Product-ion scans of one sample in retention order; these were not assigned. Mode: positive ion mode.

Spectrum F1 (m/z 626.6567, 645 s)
190.9030 (59)
331.9581 (41)
365.1054 (39)
394.9712 (33)
541.0092 (121)
542.0051 (41)
559.0204 (39)
622.9119 (30)
623.0327 (1000)
623.3851 (39)
624.0327 (608)
625.0406 (79)

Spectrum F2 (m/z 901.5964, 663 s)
87.0451 (30)
157.1171 (42)
200.1197 (42)
475.2918 (59)
533.3315 (34)
534.3259 (32)
591.3741 (41)
649.4133 (62)
650.4125 (31)
765.4841 (39)
878.6011 (30)
899.1132 (42)
901.5974 (1000)

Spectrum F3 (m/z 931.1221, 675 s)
87.0460 (43)
365.1059 (59)
417.2484 (38)
475.2904 (33)
591.3733 (37)
649.4199 (39)
707.4608 (42)
765.5165 (34)
823.5359 (51)
931.1212 (1000)

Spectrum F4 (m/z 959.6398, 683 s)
87.0460 (31)
200.1220 (25)
203.1313 (27)
307.2639 (25)
417.2450 (27)
475.2906 (25)
591.3686 (35)
649.4160 (29)
707.4596 (76)
765.5043 (57)
823.5356 (46)
939.6364 (25)
957.1481 (42)
957.6534 (42)
959.6389 (1000)

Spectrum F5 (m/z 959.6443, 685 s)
87.0451 (68)
99.0798 (32)
157.1231 (26)
200.1214 (50)
258.1616 (31)
307.2632 (29)
359.2014 (32)
417.2440 (27)
475.2810 (50)
533.3257 (51)
591.3664 (46)
649.4059 (28)
707.4557 (62)
765.5017 (32)
941.6405 (30)
957.1600 (44)
959.6415 (1000)

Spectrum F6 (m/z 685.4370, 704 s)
685.4369 (1000)

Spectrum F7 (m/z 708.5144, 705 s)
439.2043 (106)
495.2673 (658)
496.2720 (299)
497.2734 (32)
551.3290 (797)
552.3348 (293)
553.3395 (97)
607.3931 (1000)
608.3984 (475)
609.4028 (78)
663.4560 (870)
664.4587 (476)
665.4597 (111)

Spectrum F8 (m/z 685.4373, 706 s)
685.4371 (1000)

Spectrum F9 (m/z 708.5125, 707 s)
439.2011 (136)
440.2114 (36)
495.2672 (617)
496.2687 (181)
497.2705 (51)
551.3291 (804)
552.3342 (356)
553.3317 (58)
577.4396 (44)
607.3917 (1000)
608.3959 (443)
609.4012 (102)
663.4548 (758)
664.4596 (297)
665.4622 (55)
708.5109 (37)

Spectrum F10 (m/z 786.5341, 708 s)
123.0905 (149)
124.0870 (1000)
125.0841 (270)
365.1107 (51)
495.2733 (76)
551.3339 (140)
552.3378 (82)
607.3931 (82)
608.3942 (103)
663.4672 (110)
664.4521 (52)

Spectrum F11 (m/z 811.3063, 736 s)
226.9528 (51)
267.1759 (51)
371.2502 (59)
380.2498 (61)
409.2751 (74)
415.9408 (55)
493.3274 (95)
505.3477 (53)
513.0185 (62)
532.3502 (59)
554.3751 (82)
570.7213 (59)
583.3983 (82)
583.8898 (53)
590.7442 (52)
612.9182 (61)
661.7858 (61)
670.4673 (105)
699.4688 (55)
786.5342 (54)
795.5367 (88)
811.3095 (1000)

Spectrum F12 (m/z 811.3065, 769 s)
135.0060 (56)
216.9297 (42)
377.2481 (44)
396.9299 (43)
438.2871 (67)
467.3098 (49)
473.9814 (98)
551.3650 (45)
583.3854 (49)
612.4185 (50)
642.4448 (49)
699.4910 (53)
699.9615 (45)
757.5211 (42)
758.0211 (47)
787.0418 (51)
811.3092 (1000)

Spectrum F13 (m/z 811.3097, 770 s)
380.2525 (55)
438.2834 (42)
493.3228 (43)
493.6697 (44)
496.3290 (56)
532.3528 (41)
551.7021 (48)
554.3752 (38)
583.3885 (46)
641.9243 (58)
670.9669 (38)
699.9786 (50)
811.3109 (1000)

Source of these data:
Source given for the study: food metagenome
Instrument: maXis
Preparation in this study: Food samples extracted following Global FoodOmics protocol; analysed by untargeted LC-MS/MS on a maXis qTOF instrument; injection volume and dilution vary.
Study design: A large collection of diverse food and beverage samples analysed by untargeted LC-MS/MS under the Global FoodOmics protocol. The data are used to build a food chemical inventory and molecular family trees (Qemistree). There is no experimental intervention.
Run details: material: blueberry kefir; method: dilution 1x
Data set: GFOP - subsets - Qemistree
Keywords: food, global foodomics
